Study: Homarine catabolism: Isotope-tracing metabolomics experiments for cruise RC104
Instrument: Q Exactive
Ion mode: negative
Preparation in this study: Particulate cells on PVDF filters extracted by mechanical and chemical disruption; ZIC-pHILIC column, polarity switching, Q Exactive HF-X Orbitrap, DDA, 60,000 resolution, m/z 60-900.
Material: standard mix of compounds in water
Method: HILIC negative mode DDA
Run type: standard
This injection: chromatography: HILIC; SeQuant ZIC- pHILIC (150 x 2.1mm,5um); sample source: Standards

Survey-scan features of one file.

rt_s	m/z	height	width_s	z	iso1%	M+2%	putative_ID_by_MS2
4	209.948	2.3e5	7	-	-	-
5	61.987	4.5e6	31	-	-	-
9	85.998	2.7e5	26	-	-	-
12	214.081	1.6e5	9	-	-	-
16	61.000	1.3e5	16	-	-	-
17	214.081	1.4e5	11	-	-	-
20	212.055	1.0e5	28	-	-	-
22	61.001	1.0e5	6	-	-	-
22	61.115	9.7e4	5	-	-	-
25	62.996	2.5e6	54	-	-	-
25	61.001	1.8e5	8	-	-	-
36	212.094	9.7e4	22	-	-	-
42	61.017	1.2e5	6	-	-	-
44	83.024	5.1e5	27	-	-	-
47	61.987	2.0e6	49	-	-	-
48	214.081	1.4e5	9	-	-	-
49	212.055	1.0e5	8	-	-	-
55	61.000	1.1e5	15	-	-	-
63	132.056	1.4e5	10	1	6	-
64	214.081	1.2e5	19	-	-	-
75	107.035	2.2e5	13	-	-	-
79	298.943	2.0e5	13	-	-	-
79	61.017	9.2e4	17	-	-	-
80	214.081	1.4e5	7	-	-	-
80	61.115	1.0e5	43	-	-	-
84	413.077	1.1e5	17	1	19	13
91	188.939	9.4e4	239	-	-	-
92	157.122	4.3e5	15	1	10	-
92	261.134	1.9e5	13	1	17	-	C12H21O6-
93	61.017	1.8e5	4	-	-	-
95	214.080	1.1e5	15	-	-	-
96	143.107	4.7e5	15	1	8	-
96	161.081	1.4e5	12	1	10	-
98	247.118	5.6e5	12	1	10	-	C11H19O6-
98	231.087	3.0e5	11	1	8	-	C10H15O6-
99	281.052	3.2e6	12	1	9	8
99	149.027	1.3e6	15	1	5	4
99	61.017	1.2e5	8	-	-	-
100	132.056	1.1e5	17	-	-	-
104	61.001	1.1e5	8	-	-	-
105	129.091	2.9e5	13	1	8	-
105	258.150	1.4e5	31	1	17	-	C16H20NO2-
107	233.103	3.1e5	13	1	12	-	C10H17O6-
108	112.984	2.1e5	32	-	-	-
108	217.071	1.7e5	12	-	-	-	C9H13O6-
108	215.092	1.4e5	13	1	18	-
108	214.080	1.4e5	58	-	-	-
110	122.966	1.0e5	259	-	-	-
112	163.075	4.7e5	16	1	12	-
113	61.017	9.8e4	6	-	-	-
114	171.048	2.0e6	14	1	8	4
114	205.036	9.3e5	14	1	8	8
114	127.058	2.1e5	13	-	-	-
114	61.115	1.2e5	6	-	-	-
116	175.097	3.2e5	10	1	9	-	C8H15O4-
116	61.000	1.4e5	12	-	-	-
119	137.023	1.4e7	21	1	8	1
119	93.033	3.1e6	22	-	-	-
119	61.987	1.8e6	14	-	-	-
119	287.077	1.4e5	15	-	-	-	C12H15O8-
120	61.001	1.5e5	6	-	-	-
120	191.071	1.0e5	13	1	21	-	C11H11O3-
121	115.075	2.5e6	14	1	5	-
121	73.028	1.5e5	15	-	-	-
121	61.016	9.4e4	8	-	-	-
124	107.049	9.0e5	30	-	-	-
124	61.115	1.4e5	7	-	-	-
125	61.017	1.9e5	6	-	-	-
125	162.959	1.1e5	178	-	-	-
126	201.076	1.3e5	12	1	10	-	C9H13O5-
129	145.086	6.2e5	11	1	6	-
129	94.037	1.7e5	25	-	-	-
132	147.011	2.6e6	15	1	5	-
135	161.081	3.3e6	10	1	7	1	C7H13O4-
136	217.071	2.9e5	9	1	11	-	C9H13O6-
137	61.000	1.8e5	16	-	-	-
137	149.007	1.3e5	12	-	-	-
138	99.007	1.5e7	9	1	4	1
138	145.050	8.9e6	7	1	6	1	C6H9O4-
140	61.987	1.9e6	13	-	-	-
141	106.040	2.0e6	10	1	5	-
142	101.023	8.3e6	8	1	4	-
142	101.059	4.0e6	5	1	4	-
142	83.024	4.0e5	15	-	-	-
143	131.070	2.0e7	4	1	6	1	C6H11O3-
143	62.996	2.9e6	167	1	1	-
143	85.028	1.2e6	4	-	-	-
143	187.060	3.7e5	4	-	-	-	C8H11O5-
143	61.001	2.6e5	4	-	-	-
143	91.021	2.6e5	20	-	-	-
143	83.013	2.2e5	5	-	-	-
143	61.115	1.8e5	14	-	-	-
143	269.067	1.4e5	5	-	-	-	C12H13O7-
143	143.070	1.4e5	5	-	-	-
143	159.065	1.3e5	8	-	-	-
144	149.027	2.5e7	4	1	6	4
144	147.065	9.7e6	4	1	6	-	C6H11O4-
144	61.995	3.7e6	44	-	-	-
144	121.028	3.6e6	6	1	8	-
144	171.065	2.4e5	4	-	-	-
144	100.984	2.3e5	225	-	-	-
144	150.026	1.9e5	4	-	-	-
144	115.039	1.4e5	5	-	-	-
144	221.031	1.1e5	4	-	-	-
144	189.076	1.0e5	4	-	-	-
145	61.987	9.4e6	5	-	-	-
145	103.039	3.1e6	7	1	4	3	C4H7O3-
145	107.035	8.6e5	5	-	-	-
145	109.039	4.5e5	9	-	-	-
145	132.056	2.7e5	5	-	-	-
145	61.017	2.5e5	3	-	-	-
145	61.001	2.2e5	5	-	-	-
145	82.040	1.9e5	13	-	-	-
145	122.035	1.8e5	5	-	-	-
145	133.051	1.8e5	6	-	-	-
145	92.024	1.5e5	9	-	-	-
145	134.035	1.5e5	6	-	-	-
145	163.062	1.5e5	8	-	-	-
145	148.051	1.5e5	5	-	-	-
145	120.055	1.2e5	5	-	-	-
145	123.055	1.0e5	10	-	-	-
145	118.040	9.9e4	7	-	-	-
145	175.062	9.6e4	11	-	-	-	C8H7N4O-
145	90.970	9.4e4	20	-	-	-
148	131.034	8.4e5	8	1	5	-
148	134.046	5.9e5	27	1	5	24
149	98.948	9.5e4	29	-	-	-
154	117.054	3.0e5	59	1	7	-
157	61.017	1.0e5	17	-	-	-
158	61.987	1.1e6	14	-	-	-
160	214.081	1.4e5	59	-	-	-
165	96.976	9.5e4	58	-	-	-
170	61.987	1.1e6	30	-	-	-
171	80.916	9.4e4	17	-	-	-
173	125.034	4.0e6	35	-	-	-
173	263.065	9.9e4	34	-	-	-	C10H12N2NaO5-
174	241.083	3.8e5	34	-	-	-
175	304.079	3.2e5	39	-	-	-
177	126.038	2.1e5	34	1	12	-
177	61.017	1.1e5	5	-	-	-
177	61.001	1.1e5	15	-	-	-
180	98.948	9.7e4	184	-	-	-
187	61.017	1.5e5	7	-	-	-
190	96.976	1.0e5	13	-	-	-
191	61.001	1.2e5	15	-	-	-
198	214.081	1.4e5	49	-	-	-
198	61.000	1.1e5	12	-	-	-
198	61.115	9.7e4	18	-	-	-
200	61.987	1.0e6	9	-	-	-
202	138.066	4.1e5	30	1	7	2	C6H8N3O-
202	205.159	1.6e5	317	-	-	-
203	108.055	1.7e5	34	1	7	-
203	61.001	1.1e5	25	-	-	-
204	61.017	9.2e4	13	-	-	-
208	214.081	1.4e5	24	-	-	-
212	78.918	1.0e5	66	-	-	-
212	129.055	1.0e5	68	-	-	-	C6H9O3-
214	80.916	1.7e5	42	-	-	-
216	212.094	9.6e4	9	-	-	-
219	80.916	1.6e5	15	-	-	-
220	61.987	1.0e6	19	-	-	-
221	61.115	9.3e4	18	-	-	-
223	107.035	1.5e5	25	-	-	-
227	134.046	2.3e6	37	1	6	-
227	250.094	1.8e5	34	-	-	-	C10H12N5O3-
229	61.001	1.1e5	13	-	-	-
233	115.039	5.7e5	24	1	6	-	C5H7O3-
233	61.017	1.5e5	4	-	-	-
236	61.987	1.3e6	14	-	-	-
238	164.107	3.9e5	36	-	-	-
244	61.001	9.6e4	14	-	-	-
247	61.017	1.0e5	6	-	-	-
248	61.987	9.2e5	6	-	-	-
253	214.080	1.3e5	15	-	-	-
254	100.984	1.8e5	37	-	-	-
254	61.001	9.8e4	8	-	-	-
262	61.017	9.7e4	12	-	-	-
268	121.051	9.8e4	9	-	-	-
271	61.987	1.0e6	11	-	-	-
271	214.081	1.3e5	32	-	-	-
272	73.028	2.1e6	30	1	3	-
273	61.001	1.1e5	11	-	-	-
276	61.987	1.2e6	5	-	-	-
277	135.030	1.4e6	28	1	5	-	C5H3N4O-
281	92.024	9.5e4	10	-	-	-
283	188.905	2.7e5	28	-	-	-
286	126.904	8.9e6	29	-	-	-
286	61.987	1.3e6	10	-	-	-
286	214.080	1.3e5	38	1	16	-
287	316.739	1.1e5	28	-	-	-
288	61.017	1.5e5	11	-	-	-
288	61.001	1.1e5	9	-	-	-
291	91.029	1.5e5	16	-	-	-
291	82.040	1.3e5	5	-	-	-
295	106.040	1.4e6	5	1	4	-
295	107.035	2.8e5	5	-	-	-
295	61.017	1.7e5	5	-	-	-
295	132.056	1.3e5	5	-	-	-
295	61.000	1.3e5	11	-	-	-
299	87.044	7.7e5	54	1	5	-
304	61.987	1.3e6	10	-	-	-
306	61.017	2.1e5	12	-	-	-
308	134.046	5.4e6	30	1	5	-
308	61.017	2.6e5	9	-	-	-
308	197.042	1.6e5	28	-	-	-
314	61.001	1.5e5	7	-	-	-
317	214.080	1.3e5	59	-	-	-
319	117.054	1.3e5	35	-	-	-	C5H9O3-
319	187.060	1.1e5	33	-	-	-	C8H11O5-
320	96.976	1.2e5	180	-	-	-
324	100.984	1.9e5	50	-	-	-
325	106.040	6.1e5	25	-	-	-
325	61.000	2.2e5	11	-	-	-
326	61.017	1.6e5	6	-	-	-
329	112.050	2.3e6	26	1	4	-
329	84.008	1.1e5	42	-	-	-
332	61.987	1.9e6	28	-	-	-
332	61.017	2.6e5	6	-	-	-
332	141.000	1.0e5	80	-	-	-
334	106.040	1.5e6	6	1	5	-
334	107.035	2.9e5	6	-	-	-
334	109.039	2.2e5	6	-	-	-
334	120.055	1.2e5	7	-	-	-
334	101.076	1.1e5	16	-	-	-
335	61.115	2.6e5	11	-	-	-
335	100.762	1.4e5	15	-	-	-
336	61.017	3.2e5	4	-	-	-
336	65.013	9.9e4	5	-	-	-
337	214.081	2.1e5	52	-	-	-
337	101.042	1.3e5	6	-	-	-
338	95.979	1.9e5	350	-	-	-
341	100.984	2.0e5	16	-	-	-
341	100.969	1.8e5	16	-	-	-
343	83.024	3.9e5	4	-	-	-
343	61.001	3.1e5	12	-	-	-
343	109.039	2.3e5	4	-	-	-
343	76.969	2.0e5	328	-	-	-
343	92.024	1.2e5	10	-	-	-
343	82.040	1.2e5	12	-	-	-
343	65.013	1.1e5	5	-	-	-
344	100.761	2.1e5	9	-	-	-
344	101.077	1.8e5	6	-	-	-
345	61.987	2.0e6	10	-	-	-
346	106.040	1.5e6	8	1	5	-
346	107.035	2.4e5	11	-	-	-
346	91.029	1.7e5	20	-	-	-
346	61.036	1.4e5	12	-	-	-
346	120.056	1.1e5	13	-	-	-
347	132.056	1.6e5	8	-	-	-
347	82.029	9.7e4	16	-	-	-
347	68.013	9.2e4	12	-	-	-
348	101.004	1.9e5	8	-	-	-
349	101.039	9.9e4	12	-	-	-
350	61.017	3.9e5	5	-	-	-
350	157.015	9.6e4	79	-	-	-
353	101.005	2.3e5	8	-	-	-
354	100.762	2.3e5	14	-	-	-
355	61.017	3.4e5	5	-	-	-
355	101.007	1.3e5	7	-	-	-
358	146.965	1.1e5	27	-	-	-
358	89.023	1.1e5	43	-	-	-
358	162.959	9.4e4	6	-	-	-
360	61.000	3.7e5	10	-	-	-
361	61.017	6.3e5	5	-	-	-
361	101.076	4.7e5	11	-	-	-
361	100.970	4.2e5	14	-	-	-
361	101.041	2.7e5	7	-	-	-
361	101.039	1.4e5	14	-	-	-
363	106.040	1.4e6	6	-	-	-
363	75.007	2.6e5	161	-	-	-
363	100.984	1.8e5	23	-	-	-
363	91.029	1.7e5	8	-	-	-
363	92.024	1.0e5	14	-	-	-
363	65.013	9.9e4	8	-	-	-
365	61.987	2.2e6	7	-	-	-
365	83.024	5.6e5	9	-	-	-
365	101.005	2.7e5	7	-	-	-
365	145.051	1.3e5	7	-	-	-
365	82.029	1.2e5	10	-	-	-
365	61.115	1.2e5	8	-	-	-
365	101.286	1.1e5	11	-	-	-
365	86.023	9.3e4	18	-	-	-
367	61.017	3.1e5	10	-	-	-
367	100.039	2.0e5	61	-	-	-
367	100.761	2.0e5	8	-	-	-
367	83.013	6.6e5	67	-	-	-
367	101.042	2.9e5	8	-	-	-
367	101.004	2.5e5	17	-	-	-
368	101.286	3.0e5	8	-	-	-
368	80.010	1.3e5	83	-	-	-
369	61.115	3.3e5	15	-	-	-
369	100.762	3.1e5	5	-	-	-
369	61.036	1.6e5	12	-	-	-
369	101.117	1.3e5	12	-	-	-
370	101.007	1.5e5	18	-	-	-
370	119.034	1.0e5	33	-	-	-
371	61.996	4.1e5	111	-	-	-
371	61.017	3.1e5	5	-	-	-
373	61.987	2.3e6	8	-	-	-
373	101.005	3.1e5	8	-	-	-
375	101.042	2.8e5	6	-	-	-
376	61.995	4.7e6	121	-	-	-
376	106.040	1.2e6	5	-	-	-
377	61.001	3.8e5	20	-	-	-
378	101.023	1.9e8	68	1	4	1	C4H5O3-
378	61.017	2.9e5	5	-	-	-
381	100.984	1.9e5	31	-	-	-
381	101.005	1.6e5	9	-	-	-
382	62.996	3.9e6	151	-	-	-
382	101.016	5.8e5	25	-	-	-
382	100.762	2.6e5	9	-	-	-
382	100.928	1.9e5	6	-	-	-
382	132.056	1.3e5	16	-	-	-
383	61.115	2.8e5	12	-	-	-
383	101.286	2.7e5	13	-	-	-
383	61.998	1.0e5	44	-	-	-
385	101.030	5.0e5	8	-	-	-
386	61.017	2.9e5	6	-	-	-
388	73.028	7.1e5	66	-	-	-
392	61.017	3.5e5	6	-	-	-
392	101.004	2.7e5	11	-	-	-
392	101.076	2.6e5	16	-	-	-
393	100.761	2.6e5	5	-	-	-
394	106.040	1.2e6	4	-	-	-
394	83.024	4.6e5	4	-	-	-
394	61.017	3.1e5	7	-	-	-
394	101.286	2.6e5	16	-	-	-
394	107.035	2.6e5	5	-	-	-
394	101.005	2.4e5	10	-	-	-
394	82.040	1.6e5	7	-	-	-
394	65.013	1.1e5	14	-	-	-
395	61.001	2.0e5	6	-	-	-
395	101.042	1.7e5	9	-	-	-
396	61.115	2.8e5	16	-	-	-
396	61.036	1.4e5	21	-	-	-
397	100.762	2.5e5	9	-	-	-
401	61.987	6.7e6	5	-	-	-
403	106.040	1.6e6	4	-	-	-
403	107.035	3.3e5	4	-	-	-
403	91.029	1.7e5	4	-	-	-
403	132.056	1.4e5	4	-	-	-
404	61.017	4.7e5	9	-	-	-
404	101.076	3.0e5	9	-	-	-
404	100.969	2.9e5	6	-	-	-
405	61.017	2.9e5	9	-	-	-
405	101.077	2.0e5	7	-	-	-
405	101.007	9.9e4	13	-	-	-
405	101.060	9.5e4	137	-	-	-
405	61.001	2.5e5	9	-	-	-
407	101.007	1.4e5	18	-	-	-
409	100.970	2.7e5	4	-	-	-
413	101.005	1.4e5	9	-	-	-
416	61.001	2.4e5	16	-	-	-
416	101.042	1.2e5	12	-	-	-
417	61.017	3.0e5	6	-	-	-
417	101.077	1.7e5	6	-	-	-
417	100.970	1.6e5	11	-	-	-
418	83.024	3.7e5	9	-	-	-
419	132.056	1.4e5	8	-	-	-
421	106.040	1.3e6	8	1	4	-
421	109.040	2.3e5	9	-	-	-
421	107.035	2.3e5	8	-	-	-
421	91.029	1.7e5	8	-	-	-
421	82.040	1.3e5	9	-	-	-
421	92.024	9.9e4	10	-	-	-
421	145.051	9.6e4	12	-	-	-
423	61.001	1.7e5	6	-	-	-
424	61.017	1.3e5	9	-	-	-
427	172.007	4.1e6	16	1	6	4
430	61.987	1.8e6	8	-	-	-
431	61.017	1.5e5	5	-	-	-
437	61.001	1.8e5	6	-	-	-
437	118.941	1.2e5	23	-	-	-
438	61.017	2.5e5	6	-	-	-
438	214.081	1.3e5	27	-	-	-
439	61.987	1.7e6	8	-	-	-
439	182.049	9.6e5	19	1	6	4	C5H12NO4S-
439	122.975	5.8e5	18	-	-	-	C2H3O4S-
439	244.049	3.9e5	17	1	7	7	C6H14NO7S-
439	96.959	2.1e5	22	-	-	-
441	128.034	4.3e6	18	1	6	-
441	61.000	1.8e5	13	-	-	-
441	152.001	1.2e5	17	-	-	-
442	103.039	3.7e7	18	1	5	1	C4H7O3-
442	85.028	1.5e6	20	1	4	-
442	95.951	4.5e5	21	-	-	-
445	103.032	1.4e5	17	-	-	-
445	103.046	1.4e5	17	-	-	-
445	101.030	9.9e4	26	-	-	-
447	155.009	5.0e6	25	-	-	-
447	107.035	2.3e5	6	-	-	-
450	111.019	4.8e6	25	1	4	-
450	61.017	1.5e5	12	-	-	-
451	148.043	5.6e5	17	-	-	-
451	61.115	1.1e5	7	-	-	-
452	102.055	9.8e4	112	-	-	-	C4H8NO2-
455	214.080	1.4e5	27	-	-	-
457	130.086	1.2e6	16	-	-	-
457	61.000	1.2e5	7	-	-	-
458	61.017	1.7e5	7	-	-	-
